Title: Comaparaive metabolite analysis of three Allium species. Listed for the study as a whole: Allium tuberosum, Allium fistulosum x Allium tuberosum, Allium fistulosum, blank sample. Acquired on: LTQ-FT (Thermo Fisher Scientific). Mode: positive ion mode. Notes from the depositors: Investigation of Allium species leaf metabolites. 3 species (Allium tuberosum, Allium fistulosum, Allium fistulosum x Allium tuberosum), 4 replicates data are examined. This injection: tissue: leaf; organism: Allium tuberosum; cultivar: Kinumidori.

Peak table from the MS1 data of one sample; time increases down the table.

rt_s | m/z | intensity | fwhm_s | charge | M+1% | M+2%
2160 | 599.410 | 2.7e5 | 37 | 1 | 37 | -
2162 | 315.093 | 1.2e6 | 16 | - | - | -
2166 | 235.181 | 3.7e5 | 11 | 1 | 16 | -
2177 | 677.375 | 3.9e5 | 9 | 1 | 35 | 8
2181 | 235.181 | 4.0e5 | 24 | - | - | -
2192 | 315.093 | 1.3e6 | 47 | - | - | -
2192 | 317.090 | 1.7e5 | 44 | 1 | 13 | -
2197 | 253.086 | 2.5e6 | 5 | 1 | 8 | 2
2197 | 235.181 | 3.2e5 | 12 | 1 | 15 | -
2202 | 254.089 | 1.2e6 | 10 | 1 | 5 | -
2202 | 249.206 | 1.6e5 | 8 | - | - | -
2202 | 861.359 | 1.4e5 | 16 | 1 | 62 | -
2202 | 658.163 | 1.4e5 | 10 | 2 | 100 | -
2203 | 253.086 | 7.6e6 | 11 | 1 | 2 | 1
2203 | 505.164 | 1.8e6 | 10 | 1 | 44 | 5
2203 | 254.089 | 1.3e6 | 11 | 1 | 5 | -
2203 | 639.258 | 3.7e5 | 10 | 1 | 40 | -
2205 | 266.232 | 2.7e5 | 11 | 1 | 19 | -
2205 | 489.122 | 2.2e5 | 10 | - | - | -
2207 | 237.044 | 1.8e5 | 10 | - | - | -
2210 | 249.206 | 3.8e5 | 8 | - | - | -
2211 | 266.233 | 2.9e5 | 8 | 1 | 17 | -
2215 | 249.206 | 4.0e5 | 11 | 1 | 14 | -
2215 | 266.233 | 2.7e5 | 8 | - | - | -
2220 | 237.044 | 4.0e5 | 7 | 1 | 19 | 19
2225 | 237.044 | 6.3e5 | 12 | 1 | 14 | 12
2225 | 518.325 | 2.4e5 | 10 | 1 | 27 | -
2230 | 235.181 | 4.0e5 | 27 | - | - | -
2235 | 315.093 | 1.4e6 | 9 | - | - | -
2245 | 235.181 | 4.2e5 | 15 | - | - | -
2245 | 463.131 | 4.0e5 | 189 | - | - | -
2247 | 315.093 | 1.5e6 | 16 | - | - | -
2256 | 390.112 | 2.0e5 | 190 | - | - | -
2258 | 235.181 | 3.9e5 | 15 | - | - | -
2264 | 235.181 | 4.5e5 | 28 | - | - | -
2273 | 317.090 | 1.9e5 | 74 | - | - | -
2279 | 315.093 | 1.5e6 | 50 | - | - | -
2289 | 463.131 | 4.2e5 | 40 | - | - | -
2289 | 609.272 | 2.0e5 | 17 | - | - | -
2291 | 317.090 | 2.0e5 | 8 | - | - | -
2293 | 235.181 | 4.1e5 | 8 | - | - | -
2301 | 235.181 | 4.5e5 | 27 | - | - | -
2302 | 390.112 | 2.2e5 | 45 | - | - | -
2313 | 599.410 | 1.3e6 | 15 | 1 | 37 | 6
2313 | 316.093 | 3.5e5 | 46 | - | - | -
2313 | 599.401 | 2.6e5 | 17 | - | - | -
2314 | 463.131 | 4.7e5 | 13 | - | - | -
2323 | 235.181 | 3.8e5 | 9 | - | - | -
2337 | 235.181 | 4.6e5 | 36 | 1 | 13 | -
2337 | 390.112 | 2.3e5 | 25 | - | - | -
2339 | 463.131 | 5.2e5 | 18 | - | - | -
2341 | 615.406 | 2.2e5 | 15 | 1 | 39 | -
2346 | 609.272 | 2.2e5 | 48 | - | - | -
2348 | 478.293 | 1.7e5 | 11 | 1 | 25 | -
2353 | 235.181 | 4.8e5 | 25 | - | - | -
2361 | 520.340 | 1.8e5 | 11 | 1 | 40 | -
2375 | 463.131 | 5.4e5 | 37 | - | - | -
2377 | 235.181 | 5.0e5 | 28 | 1 | 15 | -
2387 | 390.112 | 2.4e5 | 37 | - | - | -
2392 | 464.131 | 1.6e5 | 17 | - | - | -
2394 | 235.181 | 4.7e5 | 9 | 1 | 14 | -
2394 | 390.112 | 2.6e5 | 17 | - | - | -
2401 | 235.181 | 4.7e5 | 19 | - | - | -
2425 | 390.112 | 2.8e5 | 21 | - | - | -
2427 | 315.094 | 1.8e6 | 7 | - | - | -
2429 | 235.181 | 4.8e5 | 27 | - | - | -
2429 | 464.131 | 1.7e5 | 29 | 1 | 15 | -
2436 | 390.112 | 2.8e5 | 12 | - | - | -
2436 | 317.090 | 2.5e5 | 157 | - | - | -
2442 | 235.181 | 5.8e5 | 17 | 1 | 15 | -
2442 | 380.032 | 2.5e5 | 327 | - | - | -
2446 | 415.212 | 3.7e5 | 9 | 1 | 36 | -
2446 | 1023.490 | 2.8e5 | 13 | 1 | 58 | 22
2455 | 515.323 | 9.6e5 | 13 | 1 | 22 | 3
2455 | 497.312 | 7.4e5 | 13 | 1 | 26 | -
2455 | 235.181 | 5.5e5 | 31 | - | - | -
2455 | 532.349 | 2.3e5 | 13 | 1 | 31 | -
2455 | 542.282 | 1.8e5 | 9 | 2 | 45 | -
2455 | 615.248 | 1.7e5 | 13 | 1 | 28 | -
2455 | 353.269 | 1.6e5 | 11 | - | - | -
2455 | 1029.641 | 1.4e5 | 9 | 1 | 73 | -
2462 | 391.109 | 1.7e5 | 38 | - | - | -
2464 | 315.094 | 1.8e6 | 8 | 1 | 1 | -
2464 | 390.112 | 2.9e5 | 28 | - | - | -
2471 | 315.093 | 2.0e6 | 59 | - | - | -
2471 | 317.090 | 2.7e5 | 43 | - | - | -
2472 | 235.181 | 5.2e5 | 14 | - | - | -
2472 | 1056.847 | 1.8e5 | 108 | 1 | 13 | -
2477 | 1057.098 | 1.4e5 | 68 | - | - | -
2478 | 1056.346 | 1.7e5 | 101 | - | - | -
2480 | 599.411 | 1.7e6 | 11 | 1 | 36 | 7
2480 | 599.401 | 3.3e5 | 12 | 1 | 38 | 9
2480 | 1056.596 | 2.4e5 | 87 | - | - | -
2482 | 463.131 | 8.0e5 | 117 | - | - | -
2482 | 316.097 | 2.0e5 | 91 | - | - | -
2482 | 391.109 | 1.9e5 | 48 | 1 | 11 | -
2492 | 515.323 | 2.3e5 | 13 | 1 | 17 | -
2494 | 315.088 | 1.5e5 | 42 | - | - | -
2498 | 463.131 | 8.1e5 | 16 | 1 | 28 | 4
2502 | 390.112 | 3.2e5 | 49 | - | - | -
2506 | 315.094 | 1.7e6 | 8 | - | - | -
2514 | 235.181 | 5.3e5 | 8 | - | - | -
2516 | 315.094 | 1.7e6 | 8 | - | - | -
2522 | 235.181 | 5.6e5 | 15 | 1 | 15 | -
2522 | 380.034 | 2.1e5 | 8 | - | - | -
2524 | 317.090 | 2.7e5 | 16 | - | - | -
2529 | 315.093 | 2.0e6 | 30 | 1 | 22 | -
2529 | 391.109 | 1.9e5 | 24 | - | - | -
2531 | 599.411 | 2.8e5 | 13 | 1 | 33 | 7
2536 | 315.094 | 1.9e6 | 7 | - | - | -
2536 | 390.112 | 3.3e5 | 32 | - | - | -
2544 | 376.038 | 6.9e5 | 767 | 1 | 2 | -
2544 | 464.131 | 2.5e5 | 58 | - | - | -
2545 | 235.181 | 5.8e5 | 25 | - | - | -
2551 | 380.034 | 2.1e5 | 9 | - | - | -
2553 | 465.128 | 1.9e5 | 174 | - | - | -
2556 | 391.109 | 2.1e5 | 28 | - | - | -
2560 | 380.033 | 2.5e5 | 41 | - | - | -
2561 | 389.112 | 1.1e6 | 307 | - | - | -
2567 | 583.415 | 4.8e6 | 12 | 1 | 45 | 9
2569 | 235.181 | 6.0e5 | 6 | - | - | -
2569 | 584.410 | 3.4e5 | 12 | 1 | 27 | -
2578 | 235.181 | 6.0e5 | 6 | 1 | 14 | -
2583 | 380.034 | 2.7e5 | 9 | 1 | 19 | -
2588 | 235.181 | 6.6e5 | 18 | - | - | -
2588 | 1137.678 | 2.7e5 | 40 | 1 | 20 | -
2590 | 1137.344 | 2.8e5 | 43 | 1 | 44 | -
2590 | 1138.012 | 2.1e5 | 37 | 1 | 20 | -
2597 | 376.039 | 7.6e5 | 56 | - | - | -
2597 | 391.109 | 2.1e5 | 43 | 1 | 8 | -
2599 | 1137.009 | 1.6e5 | 36 | - | - | -
2602 | 380.033 | 2.3e5 | 19 | - | - | -
2609 | 391.109 | 2.0e5 | 17 | - | - | -
2611 | 1241.541 | 2.7e5 | 55 | 1 | 79 | -
2616 | 621.273 | 9.8e5 | 74 | 1 | 31 | -
2618 | 380.033 | 2.7e5 | 70 | 1 | 17 | -
2622 | 621.261 | 1.6e5 | 74 | - | - | -
2623 | 235.181 | 6.5e5 | 7 | 1 | 14 | -
2623 | 391.109 | 2.3e5 | 27 | - | - | -
2632 | 464.131 | 3.1e5 | 82 | - | - | -
2633 | 463.126 | 1.4e5 | 22 | - | - | -
2637 | 235.181 | 5.8e5 | 7 | - | - | -
2643 | 235.181 | 6.9e5 | 10 | - | - | -
2645 | 380.034 | 2.4e5 | 7 | 1 | 21 | 12
2648 | 235.181 | 6.9e5 | 22 | - | - | -
2657 | 376.039 | 7.6e5 | 17 | - | - | -
2674 | 839.501 | 1.7e5 | 119 | - | - | -
2682 | 376.039 | 7.8e5 | 20 | - | - | -
2683 | 389.112 | 1.5e6 | 242 | - | - | -
2683 | 235.181 | 6.8e5 | 11 | 1 | 12 | -
2683 | 391.109 | 2.5e5 | 49 | - | - | -
2683 | 463.126 | 1.7e5 | 43 | - | - | -
2689 | 380.034 | 2.4e5 | 22 | - | - | -
2693 | 235.181 | 6.6e5 | 7 | - | - | -
2700 | 376.039 | 7.6e5 | 15 | - | - | -
2702 | 235.181 | 7.3e5 | 59 | 1 | 14 | -
2711 | 463.125 | 1.6e5 | 17 | 1 | 28 | -
2715 | 753.555 | 2.8e5 | 87 | 1 | 51 | 14
2717 | 235.181 | 6.9e5 | 7 | 1 | 13 | -
2717 | 380.033 | 2.5e5 | 15 | - | - | -
2717 | 591.500 | 2.4e5 | 83 | 1 | 40 | -
2719 | 915.608 | 1.7e5 | 90 | 1 | 58 | 19
2726 | 235.181 | 7.8e5 | 8 | - | - | -
2726 | 601.427 | 1.9e5 | 12 | 1 | 53 | -
2726 | 1139.660 | 1.5e5 | 159 | - | - | -
2728 | 391.109 | 2.5e5 | 38 | - | - | -
2734 | 235.181 | 7.6e5 | 8 | 1 | 13 | -
2738 | 235.181 | 7.4e5 | 19 | 1 | 14 | -
2743 | 376.039 | 8.2e5 | 53 | - | - | -
2743 | 235.181 | 7.3e5 | 13 | 1 | 15 | -
2743 | 954.620 | 2.4e5 | 96 | 1 | 55 | -
2745 | 390.112 | 3.9e5 | 258 | - | - | -
2751 | 391.110 | 2.5e5 | 15 | - | - | -
2756 | 939.601 | 1.5e5 | 79 | - | - | -
2758 | 775.539 | 1.2e6 | 77 | - | - | -
2762 | 235.181 | 6.6e5 | 25 | - | - | -
2763 | 376.039 | 8.1e5 | 11 | - | - | -
2763 | 758.573 | 3.1e5 | 419 | - | - | -
2763 | 463.126 | 1.8e5 | 102 | 1 | 31 | 12
2765 | 937.594 | 8.5e5 | 75 | 1 | 54 | -
2765 | 614.489 | 7.3e5 | 79 | 1 | 19 | 3
2765 | 776.543 | 5.9e5 | 79 | - | - | -
2767 | 613.474 | 3.0e5 | 71 | 1 | 39 | -
2771 | 613.485 | 1.7e6 | 79 | - | - | -
2771 | 775.523 | 1.6e5 | 73 | 1 | 46 | -
2772 | 376.039 | 8.6e5 | 11 | - | - | -
2774 | 777.546 | 1.5e5 | 77 | - | - | -
2782 | 376.039 | 8.6e5 | 20 | - | - | -
2782 | 380.033 | 2.7e5 | 16 | - | - | -
2782 | 391.110 | 2.5e5 | 36 | - | - | -
2789 | 235.181 | 7.2e5 | 20 | - | - | -
2792 | 380.033 | 2.5e5 | 13 | - | - | -
2802 | 376.039 | 7.9e5 | 7 | - | - | -
2802 | 235.181 | 7.3e5 | 13 | 1 | 14 | -
2802 | 391.110 | 2.4e5 | 26 | - | - | -
2802 | 583.417 | 1.8e5 | 11 | 1 | 49 | -
2803 | 389.114 | 1.3e6 | 7 | - | - | -
2811 | 389.113 | 1.2e6 | 15 | - | - | -
2811 | 380.033 | 2.4e5 | 17 | - | - | -
2814 | 376.039 | 8.1e5 | 15 | - | - | -
2820 | 235.181 | 7.6e5 | 22 | - | - | -
2826 | 463.125 | 1.7e5 | 13 | 1 | 29 | 16
2833 | 235.181 | 7.3e5 | 8 | - | - | -
2834 | 376.039 | 8.5e5 | 10 | - | - | -
2834 | 463.125 | 1.8e5 | 15 | 1 | 30 | -
2843 | 235.181 | 7.3e5 | 7 | 1 | 16 | -
2844 | 380.033 | 2.7e5 | 45 | - | - | -
2853 | 235.181 | 8.2e5 | 22 | - | - | -
2859 | 376.039 | 8.6e5 | 21 | - | - | -
2861 | 235.181 | 7.5e5 | 8 | - | - | -
2861 | 463.125 | 1.8e5 | 20 | - | - | -
2867 | 602.431 | 3.2e5 | 54 | 1 | 22 | -
2872 | 235.181 | 8.4e5 | 26 | 1 | 13 | -
2875 | 376.039 | 8.9e5 | 21 | - | - | -
2875 | 601.427 | 7.8e5 | 54 | - | - | -
2878 | 463.126 | 1.9e5 | 18 | 1 | 28 | -
2885 | 463.125 | 1.8e5 | 7 | - | - | -
2888 | 380.033 | 2.7e5 | 42 | - | - | -
2890 | 235.181 | 8.1e5 | 8 | - | - | -
2891 | 463.132 | 1.6e6 | 517 | - | - | -
2891 | 465.129 | 2.8e5 | 434 | - | - | -
2891 | 463.125 | 2.0e5 | 15 | 1 | 28 | 23
2893 | 537.152 | 6.0e5 | 568 | - | - | -
2896 | 235.181 | 8.2e5 | 28 | - | - | -
2908 | 376.039 | 9.4e5 | 30 | - | - | -
2911 | 379.039 | 1.4e5 | 28 | - | - | -
2914 | 464.132 | 4.2e5 | 395 | - | - | -
2921 | 376.039 | 9.3e5 | 15 | - | - | -
2921 | 378.035 | 7.6e5 | 731 | - | - | -
2921 | 611.171 | 2.8e5 | 505 | - | - | -
2923 | 463.126 | 1.9e5 | 130 | 1 | 30 | 15
2924 | 380.033 | 2.8e5 | 39 | - | - | -
2924 | 538.151 | 2.0e5 | 525 | - | - | -
2928 | 519.141 | 2.7e5 | 488 | - | - | -
2929 | 235.181 | 9.0e5 | 34 | 1 | 13 | -
2936 | 376.039 | 8.9e5 | 51 | - | - | -
2945 | 380.034 | 2.7e5 | 38 | 1 | 18 | -
2947 | 235.181 | 8.4e5 | 27 | 1 | 13 | -
2956 | 235.181 | 8.3e5 | 6 | - | - | -
2958 | 782.561 | 1.9e5 | 107 | - | - | -
2963 | 780.575 | 1.4e5 | 99 | - | - | -
2967 | 780.557 | 2.5e6 | 98 | 1 | 48 | 2
2967 | 380.035 | 2.3e5 | 7 | - | - | -
2968 | 782.576 | 6.0e5 | 86 | 1 | 50 | -
2973 | 235.181 | 8.7e5 | 25 | 1 | 14 | -
2973 | 599.413 | 2.6e5 | 41 | - | - | -
2973 | 780.540 | 2.2e5 | 39 | 1 | 48 | 21
2974 | 601.428 | 8.1e5 | 25 | 1 | 42 | 9
2982 | 380.033 | 2.4e5 | 13 | - | - | -
2992 | 780.540 | 2.0e5 | 65 | - | - | -
2994 | 1389.847 | 1.6e5 | 117 | - | - | -
3000 | 235.181 | 9.1e5 | 12 | 1 | 16 | 1
3000 | 380.034 | 2.7e5 | 17 | 1 | 19 | -
3000 | 1140.667 | 2.4e5 | 371 | 1 | 38 | -
3001 | 376.039 | 9.0e5 | 49 | - | - | -
3001 | 378.036 | 7.4e5 | 16 | - | - | -
3003 | 1388.843 | 2.0e5 | 117 | - | - | -
3008 | 378.036 | 7.3e5 | 12 | - | - | -
3010 | 380.034 | 2.4e5 | 14 | - | - | -
3017 | 619.440 | 1.4e5 | 12 | 1 | 33 | -
3020 | 601.429 | 2.3e5 | 26 | 1 | 42 | 9
3037 | 235.181 | 9.0e5 | 35 | 1 | 15 | 2
3037 | 376.039 | 8.4e5 | 6 | - | - | -
3037 | 378.036 | 7.4e5 | 35 | 1 | 17 | -
3040 | 756.559 | 5.9e5 | 105 | - | - | -
3042 | 1139.663 | 3.4e5 | 380 | - | - | -
3055 | 235.181 | 9.2e5 | 24 | - | - | -
3055 | 757.563 | 2.5e5 | 104 | - | - | -
3059 | 378.036 | 7.5e5 | 16 | - | - | -
3061 | 376.039 | 9.3e5 | 23 | - | - | -
3061 | 380.034 | 2.9e5 | 58 | - | - | -
3070 | 667.181 | 1.5e5 | 388 | - | - | -
3074 | 619.440 | 3.4e5 | 14 | 1 | 44 | 9
3074 | 617.423 | 1.4e5 | 15 | 1 | 31 | 31
3077 | 235.181 | 9.7e5 | 11 | 1 | 14 | -
3077 | 376.039 | 9.4e5 | 24 | 1 | 2 | 80
3091 | 380.034 | 2.7e5 | 11 | - | - | -
3094 | 235.181 | 9.4e5 | 12 | 1 | 2 | -
3094 | 378.036 | 7.7e5 | 16 | - | - | -
3098 | 236.184 | 1.4e5 | 56 | - | - | -
3099 | 376.039 | 9.8e5 | 48 | - | - | -
3110 | 235.181 | 9.7e5 | 81 | - | - | -
3110 | 609.294 | 1.7e5 | 314 | - | - | -
3112 | 554.178 | 4.2e5 | 364 | - | - | -
3113 | 380.034 | 2.9e5 | 38 | - | - | -
3117 | 609.283 | 1.7e6 | 355 | 1 | 36 | -
3118 | 609.272 | 2.8e5 | 155 | 1 | 34 | -
3143 | 380.034 | 2.5e5 | 25 | - | - | -
3154 | 376.039 | 9.2e5 | 39 | - | - | -
3157 | 380.034 | 2.3e5 | 17 | - | - | -
3162 | 617.424 | 1.4e5 | 15 | 1 | 39 | -
3165 | 1215.575 | 3.2e5 | 16 | 1 | 89 | 38
3173 | 608.286 | 4.9e5 | 11 | - | - | -
3175 | 607.292 | 1.1e7 | 22 | 1 | 35 | 7
3177 | 607.303 | 5.2e5 | 22 | - | - | -
3177 | 608.308 | 3.9e5 | 24 | 1 | 18 | 23
3179 | 1213.588 | 1.2e6 | 19 | 1 | 79 | 28
3179 | 608.286 | 5.5e5 | 11 | - | - | -
3179 | 1213.542 | 2.1e5 | 15 | 1 | 89 | -
3180 | 235.181 | 6.1e5 | 8 | - | - | -
3184 | 235.181 | 6.1e5 | 6 | - | - | -
3186 | 629.277 | 1.5e5 | 28 | - | - | -
3190 | 235.181 | 7.9e5 | 7 | 1 | 14 | -
3190 | 376.040 | 5.4e5 | 5 | - | - | -
3196 | 583.418 | 3.1e5 | 22 | 1 | 44 | 8
3197 | 599.412 | 4.5e6 | 13 | 1 | 46 | 8
3197 | 376.039 | 6.0e5 | 17 | - | - | -
3197 | 601.428 | 3.0e5 | 15 | 1 | 35 | 6
3197 | 600.426 | 1.5e5 | 18 | - | - | -
3198 | 599.402 | 6.9e5 | 14 | 1 | 36 | 9
3203 | 794.585 | 1.5e5 | 31 | - | - | -
3204 | 235.181 | 7.6e5 | 14 | - | - | -
3207 | 376.039 | 7.2e5 | 14 | - | - | -
3207 | 378.036 | 6.1e5 | 24 | 1 | 16 | 34
3207 | 615.502 | 1.7e5 | 20 | 1 | 43 | 8
3214 | 380.035 | 1.4e5 | 11 | - | - | -
3220 | 599.411 | 7.1e6 | 16 | 1 | 43 | 7
3220 | 376.039 | 5.2e5 | 8 | - | - | -
3220 | 600.405 | 3.8e5 | 16 | 1 | 27 | -
3222 | 615.408 | 2.1e5 | 27 | 1 | 40 | -
3230 | 617.424 | 4.0e5 | 17 | 1 | 34 | 7
3232 | 378.036 | 6.0e5 | 25 | - | - | -
3241 | 235.181 | 9.0e5 | 45 | 1 | 13 | -
3246 | 380.035 | 1.8e5 | 10 | - | - | -
3251 | 380.034 | 2.2e5 | 39 | - | - | -
3252 | 376.039 | 8.3e5 | 63 | - | - | -
3252 | 1123.689 | 5.4e5 | 78 | 1 | 65 | -
3269 | 615.408 | 1.7e5 | 17 | 1 | 37 | -
3273 | 380.034 | 2.2e5 | 19 | - | - | -
3280 | 235.181 | 9.3e5 | 29 | - | - | -
3287 | 629.198 | 2.1e5 | 94 | 1 | 22 | -
3287 | 716.235 | 1.4e5 | 78 | 1 | 43 | 5
3294 | 628.199 | 5.9e5 | 96 | - | - | -
3298 | 642.215 | 3.2e5 | 81 | 1 | 30 | -
3298 | 1139.666 | 2.5e5 | 73 | 1 | 67 | 27
3298 | 702.218 | 2.3e5 | 467 | - | - | -
3298 | 630.196 | 1.6e5 | 84 | - | - | -
3305 | 376.038 | 1.1e6 | 8 | 1 | 13 | 84
3305 | 540.614 | 4.1e5 | 14 | 3 | 77 | -
3305 | 380.033 | 4.0e5 | 20 | 1 | 18 | 11
3305 | 810.905 | 2.1e5 | 14 | - | - | -
3306 | 609.272 | 5.6e5 | 19 | 1 | 33 | -
3306 | 308.001 | 3.0e5 | 8 | - | - | -
3311 | 376.039 | 8.1e5 | 7 | - | - | -
3311 | 810.402 | 2.8e5 | 17 | - | - | -
3311 | 311.995 | 2.4e5 | 7 | - | - | -
3312 | 611.288 | 2.0e5 | 84 | - | - | -
3314 | 309.999 | 6.8e5 | 9 | - | - | -
3314 | 311.995 | 2.9e5 | 26 | - | - | -
3322 | 610.285 | 1.4e6 | 95 | - | - | -
3322 | 308.001 | 1.2e6 | 17 | 1 | 14 | 100
3322 | 311.996 | 3.8e5 | 7 | 1 | 13 | 11
3322 | 376.039 | 2.2e5 | 32 | - | - | -
3331 | 309.999 | 6.3e5 | 7 | - | - | -
3338 | 311.996 | 2.1e5 | 9 | - | - | -
3341 | 309.999 | 5.8e5 | 7 | - | - | -
3341 | 308.002 | 5.1e5 | 7 | - | - | -
3352 | 308.001 | 7.9e5 | 13 | 1 | 16 | -
3352 | 235.181 | 4.2e5 | 7 | - | - | -
3352 | 311.995 | 2.9e5 | 16 | 1 | 12 | 11
3356 | 308.001 | 9.8e5 | 7 | 1 | 13 | -
3356 | 311.995 | 3.7e5 | 12 | 1 | 10 | -
3357 | 235.181 | 5.4e5 | 16 | 1 | 13 | -
3369 | 308.001 | 5.7e5 | 29 | 1 | 12 | -
3371 | 309.998 | 9.6e5 | 23 | 1 | 8 | -
3379 | 309.998 | 5.6e5 | 9 | - | - | -
3387 | 235.181 | 5.0e5 | 28 | 1 | 15 | -
3387 | 810.438 | 1.9e5 | 7 | - | - | -
3388 | 308.001 | 9.0e5 | 13 | 1 | 14 | 109
3388 | 311.996 | 2.9e5 | 6 | - | - | -
3400 | 309.998 | 7.7e5 | 13 | 1 | 13 | 3
3400 | 308.001 | 6.6e5 | 12 | - | - | -
3410 | 309.998 | 5.9e5 | 7 | - | - | -
3410 | 308.002 | 5.8e5 | 6 | - | - | -
